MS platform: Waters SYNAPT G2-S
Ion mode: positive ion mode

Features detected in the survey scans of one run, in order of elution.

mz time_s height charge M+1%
721.5047 72 5.1e5 1 45
663.4518 72 4.8e5 1 42
701.4075 72 1.9e5 1 42
685.4330 72 4.7e4 - -
750.5197 72 1.6e4 - -
430.2428 76 2.3e5 - -
285.2211 76 2.3e4 - -
267.2108 76 1.2e4 - -
385.2730 81 9.7e4 - -
547.3585 81 3.6e4 - -
591.3854 81 3.0e4 - -
533.3446 81 1.9e4 - -
133.0863 81 1.5e4 - -
635.4111 81 1.5e4 - -
489.3190 81 1.3e4 - -
768.5347 81 1.2e4 - -
767.4900 85 4.3e4 - -
485.3566 85 4.3e4 - -
339.2884 85 1.2e4 - -
441.1296 85 1.1e4 - -
165.0482 90 4.4e4 - -
133.0764 93 4.0e5 - -
282.2786 93 2.2e4 - -
304.2994 97 1.3e5 1 20
284.3304 97 6.0e4 - -
333.3340 97 3.6e4 - -
575.5015 97 3.2e4 - -
343.1933 97 1.1e4 - -
842.5027 102 5.4e4 1 37
806.5671 106 6.3e6 - -
778.5360 106 1.8e5 - -
794.5651 106 4.0e4 - -
793.5538 106 2.9e4 - -
824.5445 106 2.2e4 - -
790.5369 106 1.2e4 - -
184.0736 111 6.7e5 1 5
478.3280 111 4.4e5 - -
629.3127 111 8.7e4 - -
541.2602 111 8.7e4 - -
518.3209 111 8.5e4 1 25
805.4165 111 5.9e4 1 36
526.3275 111 4.7e4 - -
550.3277 111 3.8e4 - -
385.2730 111 3.3e4 - -
623.5013 111 3.2e4 - -
125.0001 111 2.8e4 - -
764.5190 111 2.7e4 - -
476.3075 111 2.2e4 - -
732.5503 111 1.8e4 - -
784.4895 111 1.7e4 - -
828.5146 111 1.3e4 - -
500.2751 111 1.2e4 - -
836.5383 111 1.0e4 - -
123.0559 115 3.7e5 1 6
534.2939 115 1.2e5 1 25
409.1823 115 4.1e4 - -
562.3247 115 3.6e4 1 30
365.1565 115 2.9e4 1 16
560.3084 115 2.8e4 - -
582.2936 115 2.3e4 1 30
321.1304 115 2.0e4 - -
480.2767 120 5.3e5 1 26
462.2662 120 3.1e5 1 26
496.2716 120 1.7e5 1 29
498.2867 120 1.1e5 - -
554.2522 120 9.9e4 1 27
478.2613 120 6.1e4 1 27
337.2518 120 4.4e4 1 26
552.2377 120 3.9e4 1 30
460.2505 120 3.8e4 1 29
538.2780 120 3.0e4 1 34
497.3031 120 2.7e4 - -
335.2363 120 1.9e4 - -
590.1929 120 1.4e4 - -
450.2660 120 1.3e4 - -
319.2411 120 1.2e4 - -
574.2186 120 1.1e4 - -
126.0224 120 9.8e3 - -
353.2471 120 8.2e3 - -
688.3429 124 2.0e4 1 40
644.3747 124 1.6e4 1 30
664.3432 127 1.5e4 1 43
371.2269 132 8.9e3 1 21
630.3160 136 1.1e4 - -
153.0663 136 9.3e3 - -
250.0934 141 9.6e4 1 10
136.0621 141 6.2e4 1 6
717.3645 141 4.1e4 1 32
673.3383 141 3.9e4 1 32
696.4354 141 1.7e4 1 36
652.4093 141 1.7e4 1 34
136.0397 141 9.6e3 - -
761.3903 144 3.2e4 1 32
805.4164 144 3.1e4 1 35
849.4419 144 2.0e4 - -
740.4608 144 1.4e4 1 36
784.4877 144 1.3e4 1 36
285.0976 149 1.2e4 1 22
167.0928 157 3.3e4 1 11
462.2661 162 1.2e6 1 26
806.5663 162 3.3e5 - -
554.2528 162 3.0e5 1 27
337.2519 162 1.2e5 1 25
808.5777 162 8.3e4 - -
538.2780 162 6.8e4 1 31
576.2343 162 6.6e4 1 30
832.5807 162 4.5e4 1 46
830.5651 162 3.6e4 - -
319.2413 162 3.4e4 1 27
536.2427 162 2.0e4 1 32
520.2684 162 1.6e4 1 32
209.1323 162 1.5e4 1 18
448.3407 162 1.3e4 1 31
560.2598 162 1.2e4 - -
574.3493 162 9.9e3 - -
429.2390 162 9.5e3 - -
227.1429 162 8.5e3 - -
592.2088 166 1.1e5 1 25
465.2663 166 1.2e4 - -
616.3433 166 1.1e4 1 28
796.5216 171 6.4e4 1 43
794.5070 171 1.4e4 1 47
137.0461 183 9.5e3 - -
480.2766 191 2.3e5 1 25
498.2869 191 3.4e4 1 28
568.3382 195 2.0e5 1 29
524.3693 200 3.7e5 1 25
544.3380 200 2.4e5 1 27
506.3588 200 9.7e3 1 28
522.3534 204 2.9e5 1 25
136.0621 204 7.3e4 - -
510.3539 204 1.4e4 1 29
504.3426 204 8.9e3 1 34
496.3389 209 1.7e6 1 24
520.3383 209 5.2e5 1 25
184.0734 209 7.8e4 1 5
478.3280 209 4.6e4 1 24
104.1074 209 3.9e4 1 6
502.3279 209 1.4e4 1 33
494.3229 212 4.0e4 1 26
496.2715 212 2.9e4 1 28
552.2370 212 1.3e4 - -
460.2507 212 9.6e3 1 31
502.2913 225 4.0e4 1 27
526.2912 225 2.4e4 1 31
482.3226 225 1.9e4 1 23
540.2469 225 1.2e4 - -
480.3073 230 1.7e4 1 30
268.1037 238 5.3e4 1 13
454.2918 238 2.2e4 1 23
313.2731 238 1.1e4 1 22
436.2810 238 9.3e3 1 28
558.2944 242 2.2e5 1 26
560.3087 242 1.5e5 1 24
475.2209 242 1.6e4 1 24
532.2786 242 1.4e4 1 33
492.2473 242 1.4e4 1 25
227.1408 242 9.9e3 1 12
580.2785 242 9.4e3 1 37
499.2211 242 8.9e3 1 30
534.2945 246 6.0e5 1 24
518.3205 246 1.8e5 1 25
606.2944 246 1.5e5 1 30
542.3209 246 7.1e4 1 27
590.3204 246 3.9e4 1 31
459.2473 246 2.3e4 - -
113.0350 246 1.2e4 - -
483.2473 246 1.1e4 1 42
562.3250 251 2.1e5 1 26
582.2943 251 1.3e5 1 29
546.3515 251 8.9e4 1 26
566.3205 251 3.8e4 1 30
563.2203 251 1.3e4 1 24
302.1961 251 9.1e3 1 22
462.2665 259 5.4e5 1 25
652.3357 268 2.0e4 1 37
137.0463 272 2.2e6 1 5
119.0356 272 5.8e4 1 5
110.0354 272 4.6e4 1 4
332.3307 289 6.8e4 1 26
304.2994 289 3.8e4 - -
360.3617 289 9.9e3 1 33
208.1697 293 9.7e3 - -
608.2362 293 9.3e3 1 28
240.1019 297 3.4e5 1 13
570.2808 297 5.5e4 1 30
758.2190 297 1.8e4 1 70
552.2702 297 1.1e4 1 35
268.1035 297 1.0e4 - -
834.2367 297 9.2e3 1 47
160.0760 301 4.6e4 - -
832.2375 301 1.3e4 - -
136.0620 301 1.1e4 - -
173.0713 301 9.0e3 1 22
526.3117 305 1.7e4 1 29
166.0723 305 1.5e4 - -
253.1163 305 1.0e4 - -
252.1087 305 8.5e3 - -
377.1448 310 1.3e5 1 18
260.1854 310 4.2e4 1 16
546.2810 310 2.9e4 1 26
353.2467 310 1.9e4 - -
687.3121 310 1.0e4 1 30
371.2566 310 9.3e3 - -
226.1802 310 9.1e3 1 22
399.1264 310 8.7e3 - -
415.1003 313 3.2e4 1 20
246.1808 313 2.6e4 1 14
126.0665 313 1.4e4 - -
833.2381 313 1.1e4 - -
666.3818 313 1.0e4 1 38
341.3045 322 1.8e5 1 20
565.3118 322 9.5e4 1 27
639.2878 322 5.4e4 1 30
534.2936 322 2.9e4 1 27
447.2493 322 1.4e4 1 33
558.2935 322 9.5e3 1 30
664.3433 322 8.2e3 1 38
603.2909 327 2.1e5 1 29
583.3223 327 1.3e5 1 27
659.2565 327 6.2e4 1 29
361.2729 327 5.8e4 1 22
621.3006 327 3.6e4 1 29
623.3140 327 3.2e4 1 31
643.2826 327 2.8e4 1 34
585.2800 327 2.2e4 1 29
661.2664 327 1.9e4 1 27
269.2259 327 1.8e4 1 22
287.2363 327 9.9e3 1 20
677.2436 327 9.5e3 - -
697.2123 327 9.2e3 1 35
316.2113 331 3.6e4 1 18
339.2886 331 2.9e4 1 23
581.3066 331 1.9e4 1 29
563.2958 331 1.5e4 1 31
637.2706 331 9.7e3 - -
616.3435 334 1.0e4 1 29
138.0551 339 1.5e4 - -
305.3027 339 8.5e3 - -
313.2733 348 5.0e4 1 20
555.2911 348 2.6e4 1 27
537.2809 348 2.4e4 1 32
611.2572 348 1.6e4 - -
595.2834 348 9.9e3 - -
355.2626 351 1.6e5 1 22
246.1700 351 1.1e5 1 14
207.1128 351 3.0e4 1 13
373.2730 351 2.8e4 1 27
187.0966 351 1.0e4 1 12
304.2112 356 1.3e4 - -
164.0571 363 8.9e3 - -
290.1591 368 3.3e4 1 14
173.1288 368 2.1e4 - -
648.2941 368 1.2e4 1 30
570.2807 372 8.1e4 1 28
664.2680 372 3.3e4 1 34
608.2356 372 1.9e4 1 32
546.2807 372 1.8e4 1 28
361.2731 372 1.7e4 1 26
552.2698 372 1.4e4 1 31
385.2727 372 1.1e4 1 31
592.2625 372 1.1e4 - -
603.2911 377 5.4e4 1 31
659.2572 377 1.4e4 1 32
643.2855 377 1.2e4 1 16
137.0463 380 2.9e6 1 5
307.0437 380 1.9e6 1 10
291.0698 380 4.1e5 1 10
559.1493 380 2.1e5 1 21
159.0280 380 1.2e5 1 6
175.0019 380 8.6e4 1 6
119.0357 380 6.6e4 1 6
110.0353 380 5.9e4 1 4
341.3044 380 5.1e4 1 20
583.3224 380 3.9e4 1 29
565.3119 380 3.1e4 1 28
246.1810 380 1.7e4 1 18
639.2878 380 1.3e4 1 31
339.2887 380 1.3e4 1 21
621.3009 380 1.2e4 - -
623.3145 380 1.1e4 1 31
269.0877 380 1.1e4 - -
581.3070 380 1.0e4 - -
563.2955 380 9.0e3 1 27
313.2733 385 2.1e4 1 22
555.2925 385 1.5e4 - -
305.1602 389 1.9e4 1 22
329.0253 389 1.3e4 1 11
344.9991 389 1.0e4 1 13
232.1544 393 2.0e5 1 11
173.0810 393 1.9e4 - -
120.0812 397 4.4e5 1 8
103.0547 397 5.7e4 1 11
166.0865 397 1.4e4 - -
462.2660 401 7.5e4 1 25
382.1788 401 6.8e4 1 19
338.1890 401 3.9e4 1 21
480.2768 401 1.4e4 1 29
645.3306 401 1.3e4 - -
118.0657 406 3.6e4 1 17
158.1181 410 1.5e6 1 7
188.0708 410 1.6e5 1 11
420.1344 410 1.1e5 1 18
146.0604 410 9.4e4 1 10
144.0811 410 3.0e4 1 11
180.0999 410 2.3e4 1 10
404.1607 410 1.5e4 1 19
170.0602 410 1.3e4 - -
159.0918 410 1.2e4 1 14
196.0734 415 6.0e4 1 10
337.2093 415 3.0e4 - -
301.1429 418 3.4e4 1 13
230.0698 418 2.0e4 1 9
377.0946 418 1.6e4 - -
323.1245 418 1.1e4 - -
638.1931 418 1.0e4 1 35
332.2064 418 8.2e3 1 20
496.3381 422 1.1e4 1 24
593.3316 422 1.0e4 1 38
244.0790 427 2.2e5 1 8
153.0410 427 1.2e5 - -
276.1800 427 5.8e4 1 15
228.9523 427 4.4e4 - -
136.0146 427 3.5e4 - -
260.0527 427 2.4e4 - -
138.0551 427 2.1e4 1 8
110.0353 427 1.7e4 - -
226.0683 427 1.4e4 - -
301.2155 427 1.3e4 1 20
534.2942 427 1.2e4 1 26
357.2490 427 8.2e3 1 21
144.1024 431 1.3e6 1 6
182.0580 431 3.4e5 1 7
166.0842 431 1.4e5 1 8
152.0571 439 1.2e5 - -
322.0543 439 4.0e4 1 11
218.1387 439 3.1e4 1 12
135.0305 439 1.7e4 - -
306.0807 439 1.6e4 - -
118.0868 444 8.2e5 1 5
156.0425 444 3.2e5 1 5
140.0687 444 2.0e5 1 5
257.1471 444 1.6e5 1 11
112.0528 444 2.7e4 - -
132.1024 444 1.2e4 - -
216.0543 444 1.2e4 - -
273.1207 444 1.1e4 1 13
167.0486 456 2.5e4 - -
104.1076 459 2.3e5 1 5
229.1545 468 1.1e4 - -
141.0486 468 1.0e4 1 11
433.2467 468 8.9e3 - -
126.0224 472 1.6e5 1 4
773.0749 472 1.5e5 1 18
414.0009 472 3.9e4 1 9
108.0119 472 2.7e4 - -
200.1217 472 2.0e4 1 10
288.9854 472 1.9e4 - -
789.0453 472 1.8e4 - -
539.0195 472 1.4e4 - -
398.0301 472 1.4e4 - -
811.0289 472 1.4e4 - -
163.9778 472 1.2e4 - -
276.1803 476 1.2e4 - -
444.1619 480 8.8e3 - -
138.0555 485 2.2e5 1 7
262.1647 485 1.9e5 1 12
120.1023 485 7.9e4 1 6
102.0918 485 3.3e4 - -
144.0481 488 6.5e4 - -
122.0717 488 5.9e4 - -
265.1118 488 1.8e4 - -
201.9337 488 1.6e4 - -
364.9036 488 9.1e3 - -
204.1233 493 5.0e5 1 8
136.0760 493 7.2e4 1 10
119.0496 493 5.6e4 - -
145.0500 493 4.6e4 - -
123.0446 493 3.8e4 - -
147.0444 493 3.5e4 - -
165.0548 493 2.7e4 - -
118.0656 493 8.4e3 - -
182.0810 493 8.3e3 - -
357.2488 497 3.6e4 1 21
430.1558 497 2.7e4 - -
171.1496 502 1.5e5 1 9
188.1760 502 1.2e5 1 10
100.0762 502 7.1e4 1 6
117.1026 502 1.3e4 - -
773.0748 505 1.3e5 1 16
126.0224 505 8.6e4 - -
311.1597 505 4.7e4 - -
414.0007 505 3.3e4 1 10
398.0264 505 1.6e4 - -
789.0454 505 1.5e4 1 25
108.0119 505 1.5e4 - -
163.9776 505 1.4e4 - -
811.0295 505 1.4e4 1 22
539.0198 505 1.2e4 - -
188.1392 505 1.0e4 - -
